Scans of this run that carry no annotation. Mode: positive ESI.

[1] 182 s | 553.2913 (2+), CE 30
ProductMz,RA [%]
667.352,100
129.102,84
382.706,71
821.426,69
764.405,65
157.097,30
127.086,29
822.428,28
383.207,28
668.355,26
765.407,23
334.180,21
155.082,18
950.470,17

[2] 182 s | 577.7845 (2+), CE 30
ProductMz,RA [%]
484.734,100
407.697,48
485.235,37
159.113,36
570.299,34
904.463,22
452.735,20
436.208,20
375.698,19
807.409,18
871.410,17
155.081,17
408.198,16
513.278,13

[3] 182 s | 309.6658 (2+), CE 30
ProductMz,RA [%]
120.081,100
177.102,84
414.234,38
244.165,37
301.187,24
207.621,18
86.060,12
171.076,11
226.155,11
70.065,10
178.105,10
129.102,10
415.238,9
147.113,8

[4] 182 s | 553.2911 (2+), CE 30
ProductMz,RA [%]
667.352,100
382.706,77
129.102,76
821.426,60
764.404,58
668.354,31
127.087,29
157.097,29
383.207,26
334.180,24
765.409,23
822.428,22
203.103,20
155.081,19

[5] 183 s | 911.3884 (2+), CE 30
ProductMz,RA [%]
1193.554,100
958.440,88
894.442,88
300.119,83
1257.553,76
397.172,60
436.182,56
408.188,45
1194.553,45
379.161,36
333.156,36
1258.554,31
895.445,27
959.442,26

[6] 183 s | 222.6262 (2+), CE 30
ProductMz,RA [%]
70.065,100
130.050,63
84.044,59
173.128,30
120.081,26
135.594,18
72.081,18
115.087,16
86.096,14
227.102,11
129.102,11
201.123,11
144.081,10
176.106,7

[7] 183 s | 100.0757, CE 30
ProductMz,RA [%]
100.076,100
72.081,1

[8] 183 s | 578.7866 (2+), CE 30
ProductMz,RA [%]
485.236,100
485.737,37
408.199,36
159.113,35
570.299,28
484.735,25
571.302,21
905.468,19
407.697,19
808.415,17
155.082,16
453.237,16
872.411,15
376.201,14

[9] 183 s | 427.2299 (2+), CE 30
ProductMz,RA [%]
244.129,100
171.076,32
442.240,25
443.244,25
147.076,14
613.348,13
726.395,12
101.071,12
363.702,8
172.080,7
157.133,6
612.346,6
284.160,6
143.081,5

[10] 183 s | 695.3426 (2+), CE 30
ProductMz,RA [%]
936.453,100
187.108,85
454.230,84
669.332,40
1203.578,39
908.458,38
357.177,34
937.455,32
721.349,31
513.242,30
197.103,29
214.130,24
612.312,22
1033.507,21

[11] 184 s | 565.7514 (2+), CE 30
ProductMz,RA [%]
288.119,100
458.188,93
143.118,48
171.076,29
345.139,22
171.113,21
715.289,21
383.157,18
459.190,15
258.109,15
155.082,14
191.066,14
159.076,12
545.221,12

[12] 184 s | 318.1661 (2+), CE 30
ProductMz,RA [%]
159.076,100
187.071,54
141.066,52
132.102,38
173.128,38
86.096,37
86.060,19
201.123,15
70.065,15
143.118,13
136.076,12
243.133,12
102.055,11
189.123,10

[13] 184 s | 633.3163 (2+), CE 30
ProductMz,RA [%]
894.478,100
301.114,34
895.481,33
244.093,20
554.304,19
1022.536,19
133.061,17
653.373,9
198.088,9
447.743,9
242.114,8
171.077,8
781.431,8
1023.543,8

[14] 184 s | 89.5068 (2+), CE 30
ProductMz,RA [%]
87.004,100
77.999,97
44.049,58
113.964,38
89.507,18
98.512,12
42.034,10
131.974,9
87.505,6
82.997,5
68.994,5
72.081,4
78.499,3
77.500,3

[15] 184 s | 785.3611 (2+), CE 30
ProductMz,RA [%]
260.124,100
1282.603,43
171.076,29
1310.599,28
1283.603,19
1166.545,14
1311.595,13
1027.442,11
1138.544,10
300.118,8
1197.510,8
261.127,7
883.394,6
1126.549,6

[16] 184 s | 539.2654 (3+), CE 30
ProductMz,RA [%]
383.192,100
643.340,84
171.076,49
301.187,47
704.347,47
372.225,43
528.318,42
771.400,42
442.728,38
694.847,37
244.165,36
295.655,35
618.301,32
714.378,30

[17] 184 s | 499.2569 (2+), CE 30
ProductMz,RA [%]
329.169,100
143.118,58
171.076,55
414.204,50
657.332,48
560.279,48
489.241,45
714.354,43
499.263,35
827.400,31
329.670,30
155.081,29
143.082,25
127.087,25

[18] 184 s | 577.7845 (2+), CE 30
ProductMz,RA [%]
484.734,100
485.235,50
407.697,46
159.113,41
570.300,39
904.460,25
807.412,24
452.734,23
408.199,23
871.407,19
155.082,19
436.208,18
375.697,18
513.279,14

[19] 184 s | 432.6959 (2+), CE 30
ProductMz,RA [%]
519.268,100
316.661,82
148.060,50
547.261,49
318.129,47
171.076,46
155.081,40
102.055,34
345.172,31
127.086,30
596.314,27
520.270,27
143.082,25
717.331,23

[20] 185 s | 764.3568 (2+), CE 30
ProductMz,RA [%]
260.124,100
1240.592,48
171.076,28
1268.588,26
1241.593,23
1124.535,15
1269.588,13
1096.539,12
1155.502,9
1011.451,8
261.127,8
1084.539,7
506.227,7
1125.537,6

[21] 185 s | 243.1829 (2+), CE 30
ProductMz,RA [%]
102.091,100
302.196,66
243.183,36
123.117,34
62.060,20
424.305,12
303.199,9
81.070,5
103.095,4
128.107,4
124.120,3
425.309,3
184.170,2

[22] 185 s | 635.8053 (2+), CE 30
ProductMz,RA [%]
260.124,100
983.490,77
1011.484,30
984.492,30
171.076,27
898.399,19
1012.487,12
143.081,9
261.127,7
899.406,7
147.076,5
797.421,4
770.341,4
471.231,4

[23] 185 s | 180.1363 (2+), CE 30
ProductMz,RA [%]
86.096,100
84.081,63
129.102,30
72.081,26
246.181,22
229.154,15
147.113,13
69.070,12
101.107,6
87.100,4
260.198,3
118.086,3
130.086,3
85.084,3

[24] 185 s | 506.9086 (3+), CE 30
ProductMz,RA [%]
674.293,100
485.273,82
337.650,82
171.077,69
156.077,61
610.294,61
382.170,56
726.389,46
272.123,44
213.098,44
260.124,42
305.650,42
675.295,42
254.114,41

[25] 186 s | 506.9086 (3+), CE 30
ProductMz,RA [%]
674.292,100
337.650,69
171.076,68
485.272,64
156.077,55
382.171,48
610.295,47
272.123,46
213.098,41
400.181,40
305.651,38
675.297,35
254.114,32
462.202,29

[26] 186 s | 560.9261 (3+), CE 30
ProductMz,RA [%]
674.292,100
343.161,65
171.077,57
485.272,57
593.780,49
156.077,48
272.124,47
610.293,44
337.650,41
213.098,39
215.139,35
675.292,33
400.180,32
513.267,31

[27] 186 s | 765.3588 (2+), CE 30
ProductMz,RA [%]
260.124,100
1241.595,50
171.076,30
1269.589,26
261.127,24
1242.596,22
1240.596,17
1125.536,15
1097.539,13
1270.593,10
1085.541,8
1156.503,8
300.118,8
1014.499,7

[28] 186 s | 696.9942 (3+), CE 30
ProductMz,RA [%]
187.072,100
268.129,84
205.082,84
640.292,70
155.081,59
159.077,58
373.172,56
170.045,48
543.241,47
169.097,45
171.077,43
226.119,42
1181.553,38
1448.677,35

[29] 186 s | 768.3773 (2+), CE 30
ProductMz,RA [%]
286.140,100
983.490,88
553.261,66
1250.613,54
189.087,35
984.495,29
1251.607,28
588.275,26
926.466,26
758.378,25
1222.617,23
268.129,23
898.473,23
955.495,22

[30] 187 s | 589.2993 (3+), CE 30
ProductMz,RA [%]
781.396,100
780.897,97
667.352,81
177.102,77
781.898,45
797.388,28
668.355,25
724.374,22
382.707,21
821.425,20
554.306,18
798.388,17
318.129,16
764.402,15

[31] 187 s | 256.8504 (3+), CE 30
ProductMz,RA [%]
193.138,100
123.117,83
102.091,71
302.196,68
202.107,64
143.094,58
345.238,32
234.178,23
81.070,22
193.640,20
85.065,20
245.149,16
223.487,15
164.609,11

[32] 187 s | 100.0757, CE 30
ProductMz,RA [%]
100.076,100
100.040,1

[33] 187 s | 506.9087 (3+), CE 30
ProductMz,RA [%]
674.292,100
337.650,75
485.269,71
171.076,61
156.077,59
382.171,51
610.294,47
272.124,46
213.098,46
400.182,42
254.113,38
305.650,34
171.114,32
338.149,32

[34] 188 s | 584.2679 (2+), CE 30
ProductMz,RA [%]
414.158,100
171.076,23
242.113,11
244.129,11
301.112,7
143.082,5
143.118,4
415.170,4
339.166,4
155.081,3
127.087,3
384.225,2
129.066,2
268.129,2

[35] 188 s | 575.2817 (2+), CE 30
ProductMz,RA [%]
471.219,100
509.235,100
301.151,58
171.076,55
679.305,54
396.187,50
143.118,42
284.124,42
226.118,40
285.156,36
481.235,28
339.166,25
244.093,20
268.129,19

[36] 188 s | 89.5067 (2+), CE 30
ProductMz,RA [%]
87.004,100
77.999,99
44.049,72
113.964,32
89.507,22
98.512,13
42.034,11
131.974,10
68.994,9
87.505,5
72.044,4
86.506,4
72.081,4
96.009,4

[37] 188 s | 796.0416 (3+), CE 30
ProductMz,RA [%]
244.129,100
301.151,69
667.341,67
339.207,57
171.076,56
226.118,55
1477.664,43
1236.558,42
169.133,41
898.399,40
242.114,39
367.198,39
268.129,36
169.097,32

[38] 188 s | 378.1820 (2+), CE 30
ProductMz,RA [%]
143.118,100
86.096,57
171.076,41
415.182,38
86.060,36
318.130,25
148.061,22
102.055,20
268.129,18
130.050,18
438.194,17
205.082,14
171.113,13
84.044,13

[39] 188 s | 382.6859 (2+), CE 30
ProductMz,RA [%]
244.165,100
167.081,43
195.076,29
196.060,28
217.133,24
84.081,18
488.287,17
259.074,17
147.113,17
129.102,16
226.155,14
102.055,12
178.050,10
391.234,10

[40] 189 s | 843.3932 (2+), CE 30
ProductMz,RA [%]
511.251,100
414.198,51
244.129,49
778.371,48
268.129,31
835.393,28
681.321,20
1175.531,19
908.411,17
512.254,17
752.323,16
779.377,15
169.097,14
568.273,14

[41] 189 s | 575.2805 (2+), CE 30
ProductMz,RA [%]
509.235,100
471.220,88
301.151,59
679.307,55
396.187,53
171.076,51
143.118,47
226.118,41
284.124,40
285.156,37
481.238,32
339.167,30
651.327,20
454.193,18

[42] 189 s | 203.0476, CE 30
ProductMz,RA [%]
157.042,100
156.039,20
203.048,7

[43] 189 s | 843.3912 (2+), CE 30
ProductMz,RA [%]
511.251,100
244.129,52
414.198,50
778.372,42
835.394,29
268.129,25
1175.528,21
681.318,20
908.411,17
512.254,16
752.320,15
624.263,15
851.392,14
169.097,14

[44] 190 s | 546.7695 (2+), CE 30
ProductMz,RA [%]
244.129,100
414.198,85
509.235,45
171.076,36
143.118,31
679.307,25
339.166,20
481.238,19
301.151,18
147.077,18
155.081,15
268.129,14
415.201,13
510.237,11

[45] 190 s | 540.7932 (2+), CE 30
ProductMz,RA [%]
725.394,100
129.102,51
853.453,31
157.097,29
442.241,29
726.397,29
924.491,29
363.201,22
425.214,17
328.198,15
171.076,13
257.124,12
925.492,12
183.113,12

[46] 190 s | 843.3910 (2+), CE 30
ProductMz,RA [%]
511.251,100
244.129,63
414.198,56
512.254,45
778.372,39
268.129,35
779.376,32
835.394,25
836.395,22
681.319,19
155.081,19
169.097,18
1176.533,17
624.263,17

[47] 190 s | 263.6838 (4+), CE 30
ProductMz,RA [%]
123.117,100
193.138,86
202.107,81
302.196,59
143.094,58
345.238,22
157.134,20
245.148,19
184.133,18
193.639,17
244.165,16
145.049,15
341.218,14
162.075,13

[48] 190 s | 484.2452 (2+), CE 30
ProductMz,RA [%]
187.108,100
357.177,72
242.113,32
171.076,23
370.171,20
244.129,15
327.203,13
188.103,13
455.262,10
299.134,10
355.199,10
653.328,9
101.071,8
358.180,8

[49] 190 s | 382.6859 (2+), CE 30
ProductMz,RA [%]
244.165,100
167.081,49
245.169,41
195.076,33
196.060,27
217.134,26
129.102,21
84.081,20
147.113,18
259.075,17
489.290,16
102.055,16
226.155,14
84.044,12

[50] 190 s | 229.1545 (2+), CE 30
ProductMz,RA [%]
116.070,100
86.096,64
229.155,15
70.065,14
183.113,3
118.086,3
345.223,3
72.081,2
232.140,2

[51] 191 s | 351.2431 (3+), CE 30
ProductMz,RA [%]
193.138,100
202.107,52
123.117,52
302.196,31
334.728,30
585.375,26
284.683,24
184.169,20
120.081,19
193.640,19
317.880,18
284.186,17
345.238,16
143.094,16

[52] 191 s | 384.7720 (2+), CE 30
ProductMz,RA [%]
102.091,100
585.374,38
123.117,17
384.772,17
586.378,13
202.107,9
284.186,7
234.177,7
103.095,5
314.651,5
86.096,5
81.070,5
110.071,4
128.107,4

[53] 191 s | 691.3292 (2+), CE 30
ProductMz,RA [%]
537.234,100
525.250,57
171.076,51
485.271,42
513.266,41
272.124,39
462.201,39
495.256,31
473.237,28
145.097,28
254.114,28
318.111,25
516.244,25
185.092,24

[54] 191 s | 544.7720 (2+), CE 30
ProductMz,RA [%]
442.727,100
771.399,99
171.076,94
177.102,88
643.340,74
120.081,64
260.124,64
714.378,56
143.081,50
528.315,47
884.446,40
443.228,35
301.187,34
242.113,32

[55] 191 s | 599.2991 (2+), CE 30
ProductMz,RA [%]
972.478,100
655.341,94
414.235,82
535.269,69
973.481,44
486.742,37
171.076,32
127.086,27
535.770,27
656.341,25
155.081,22
487.242,21
318.143,21
859.435,19

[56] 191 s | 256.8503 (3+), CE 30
ProductMz,RA [%]
102.091,100
193.138,63
123.117,60
302.196,49
202.107,28
345.238,23
81.070,16
164.609,13
193.640,13
324.218,8
303.199,6
293.189,6
85.065,5
124.120,5

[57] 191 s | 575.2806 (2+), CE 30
ProductMz,RA [%]
509.235,100
471.220,72
171.076,62
679.308,57
143.118,51
472.208,50
301.150,44
284.124,44
226.119,37
396.186,36
339.166,34
314.170,32
285.157,31
481.240,29

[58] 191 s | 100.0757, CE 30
ProductMz,RA [%]
100.076,100
100.039,1

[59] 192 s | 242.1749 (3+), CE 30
ProductMz,RA [%]
123.117,100
102.091,87
171.125,69
258.170,57
202.107,46
193.138,43
302.196,37
81.070,33
140.143,28
345.239,18
225.123,18
197.128,16
129.102,15
171.627,14

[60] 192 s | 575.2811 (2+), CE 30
ProductMz,RA [%]
509.235,100
171.076,70
471.219,67
679.306,62
314.171,61
472.206,55
143.118,52
226.118,40
301.150,40
284.124,40
302.133,38
396.187,37
481.237,34
339.165,34

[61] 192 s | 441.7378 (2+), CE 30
ProductMz,RA [%]
187.108,100
242.113,47
155.081,45
244.129,44
101.071,42
127.086,33
313.187,25
341.182,22
171.076,16
398.203,12
171.113,10
370.209,9
188.106,8
540.278,8

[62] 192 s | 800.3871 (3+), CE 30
ProductMz,RA [%]
217.118,100
256.129,48
274.139,28
183.149,27
564.277,16
341.219,15
800.382,14
989.506,14
442.228,13
226.118,12
1194.537,12
621.299,11
1137.522,10
493.241,10

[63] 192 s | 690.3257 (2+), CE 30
ProductMz,RA [%]
286.140,100
553.262,88
189.087,65
835.394,41
610.284,29
550.262,28
554.265,23
155.081,22
456.209,20
778.372,19
268.129,17
228.098,17
493.238,16
288.118,15

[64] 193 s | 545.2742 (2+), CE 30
ProductMz,RA [%]
442.727,100
177.102,93
771.399,86
171.076,77
120.081,58
643.340,52
528.314,48
443.229,46
714.378,46
143.081,39
301.187,36
772.403,35
884.445,33
372.226,28

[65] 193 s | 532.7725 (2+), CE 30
ProductMz,RA [%]
244.129,100
665.325,99
129.102,77
155.081,77
509.235,74
301.150,53
226.118,48
127.086,45
171.076,42
608.304,37
647.314,29
666.328,28
169.097,27
333.166,24

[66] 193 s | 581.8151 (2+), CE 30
ProductMz,RA [%]
612.310,100
555.289,41
183.149,36
411.727,33
143.118,29
171.076,29
496.761,28
992.516,26
353.218,23
879.468,22
822.447,21
725.394,21
613.312,20
412.229,12

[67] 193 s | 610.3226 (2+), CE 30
ProductMz,RA [%]
669.331,100
612.310,51
127.086,44
155.081,43
610.321,43
183.149,38
171.077,36
353.219,32
525.272,29
440.239,27
456.247,27
143.118,23
670.333,22
268.129,22

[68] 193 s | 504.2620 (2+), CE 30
ProductMz,RA [%]
187.108,100
244.129,52
155.081,43
129.102,35
509.235,33
127.086,28
665.326,21
171.076,17
608.303,15
580.309,12
438.231,11
339.165,10
481.241,10
647.313,9

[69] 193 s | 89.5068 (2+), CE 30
ProductMz,RA [%]
44.049,100
87.004,90
77.999,76
113.964,23
98.512,14
89.506,10
131.974,9
42.034,9
72.044,5
72.081,5
68.994,5
77.500,4
57.486,4
46.065,3

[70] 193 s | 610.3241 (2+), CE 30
ProductMz,RA [%]
669.331,100
612.310,52
127.087,39
183.149,36
610.322,36
171.076,35
155.081,34
353.218,33
440.239,27
235.074,25
670.334,25
143.118,25
525.272,25
1049.539,21

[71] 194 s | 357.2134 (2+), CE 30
ProductMz,RA [%]
229.154,100
187.108,21
86.096,17
226.118,15
286.176,13
129.102,11
155.081,10
183.149,9
127.087,5
84.044,5
148.060,4
118.086,4
84.081,4
129.066,4

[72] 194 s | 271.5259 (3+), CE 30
ProductMz,RA [%]
102.091,100
123.117,80
215.152,51
193.138,47
228.662,40
129.102,35
346.222,35
302.196,35
202.107,28
146.117,25
246.181,18
215.653,17
164.609,16
345.238,16

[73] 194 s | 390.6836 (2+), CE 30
ProductMz,RA [%]
244.165,100
167.081,59
185.092,31
217.133,24
247.074,20
129.102,18
275.069,17
147.113,16
226.155,15
136.043,15
488.287,14
244.647,13
102.055,13
84.081,13

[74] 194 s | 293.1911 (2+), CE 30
ProductMz,RA [%]
193.138,100
202.107,76
102.091,69
123.117,47
302.196,32
293.191,21
193.640,18
402.212,17
86.096,16
145.049,12
62.060,11
70.065,10
345.239,9
81.070,9

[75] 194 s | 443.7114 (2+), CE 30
ProductMz,RA [%]
324.156,100
171.076,93
120.065,84
217.081,59
227.103,57
126.055,51
102.055,50
199.071,41
216.098,37
327.163,35
189.087,34
437.240,33
195.113,29
244.130,25

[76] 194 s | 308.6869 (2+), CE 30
ProductMz,RA [%]
143.118,100
86.096,76
171.076,52
128.071,27
145.097,19
284.160,17
446.261,14
163.108,13
171.113,11
86.060,9
70.065,8
120.081,7
258.181,6
223.633,6

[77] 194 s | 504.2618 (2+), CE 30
ProductMz,RA [%]
187.108,100
244.129,42
155.081,40
129.102,37
127.087,27
509.236,24
188.111,22
171.076,20
510.237,20
666.328,16
245.132,14
609.308,10
581.311,10
339.165,10

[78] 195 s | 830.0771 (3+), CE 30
ProductMz,RA [%]
992.516,100
1162.621,50
993.517,49
612.310,45
496.762,31
1167.573,29
1163.622,28
1277.647,25
1167.073,21
555.289,20
299.171,20
1447.757,18
1168.067,16
1562.785,16

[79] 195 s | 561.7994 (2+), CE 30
ProductMz,RA [%]
217.118,100
218.121,56
231.097,42
143.118,41
952.485,28
232.101,28
187.108,23
851.472,15
155.081,14
244.129,13
953.489,12
127.087,12
936.489,9
203.102,9

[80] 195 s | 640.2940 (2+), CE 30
ProductMz,RA [%]
415.182,100
585.251,63
171.076,49
318.130,44
481.278,26
509.274,21
268.129,19
396.185,18
339.164,15
679.341,15
416.185,14
586.253,13
155.082,10
695.338,10

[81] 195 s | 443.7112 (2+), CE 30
ProductMz,RA [%]
120.066,100
324.155,96
171.076,84
229.155,79
227.102,70
102.055,63
217.082,54
216.098,48
126.055,48
199.072,47
625.307,44
189.087,43
437.241,35
263.138,34

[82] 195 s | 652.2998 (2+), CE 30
ProductMz,RA [%]
242.113,100
171.076,87
388.183,80
147.076,72
313.150,46
143.081,38
916.416,34
285.156,29
898.406,22
214.119,19
339.167,18
1086.488,17
644.303,16
198.087,15

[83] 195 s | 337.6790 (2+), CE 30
ProductMz,RA [%]
244.129,100
143.118,94
72.081,62
147.076,27
233.128,21
261.123,14
171.113,14
227.102,13
130.050,12
120.081,11
245.132,10
84.044,8
165.594,8
166.085,7

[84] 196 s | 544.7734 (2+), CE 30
ProductMz,RA [%]
171.076,100
442.727,89
771.400,84
120.081,79
177.102,76
143.081,47
643.341,45
714.375,45
528.314,44
242.114,43
443.228,40
129.102,38
884.450,36
147.077,32

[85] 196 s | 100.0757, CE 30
ProductMz,RA [%]
100.076,100
100.039,1

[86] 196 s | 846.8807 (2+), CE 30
ProductMz,RA [%]
559.235,100
1134.526,50
462.183,38
397.172,34
1077.502,28
155.081,27
616.257,25
1070.527,23
268.129,23
1135.525,22
569.240,21
1006.468,20
300.119,20
454.193,20

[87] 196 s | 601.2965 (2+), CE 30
ProductMz,RA [%]
414.235,100
618.324,70
285.119,56
171.076,37
159.076,34
902.473,30
143.082,23
508.264,23
141.066,23
244.165,23
1015.519,21
370.209,20
731.408,20
845.450,19

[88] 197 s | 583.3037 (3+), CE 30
ProductMz,RA [%]
612.310,100
555.288,44
183.149,32
613.313,28
725.394,26
171.076,24
442.241,20
992.518,18
879.469,18
926.462,18
411.727,17
822.445,16
556.292,14
353.218,13

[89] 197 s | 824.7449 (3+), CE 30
ProductMz,RA [%]
992.516,100
993.519,50
1162.621,47
612.310,40
1163.623,29
496.762,23
1159.575,22
1159.077,21
1277.650,20
555.288,20
283.177,19
1447.756,17
171.076,15
1278.652,15

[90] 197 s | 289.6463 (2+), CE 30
ProductMz,RA [%]
70.065,100
86.096,87
74.060,24
129.576,24
202.107,21
123.117,14
229.155,13
120.048,13
102.091,11
120.081,10
332.127,8
84.044,8
175.573,8
193.139,7

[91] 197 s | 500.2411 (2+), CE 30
ProductMz,RA [%]
187.108,100
155.081,63
244.129,57
127.086,42
145.060,17
254.150,14
169.134,12
497.276,11
242.076,11
147.076,10
197.127,9
226.120,8
311.171,8
440.250,8

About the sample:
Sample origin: Lacticaseibacillus casei
Mass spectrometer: Thermo Orbitrap Exploris 120
Run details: genotype: evolved strain; time: 2 hours; dose: 1.5 mM; medium: MRS; treatment: hydrogen peroxide oxidative stress; method: positive ion mode, reversed phase; material: bacterial cells
Project: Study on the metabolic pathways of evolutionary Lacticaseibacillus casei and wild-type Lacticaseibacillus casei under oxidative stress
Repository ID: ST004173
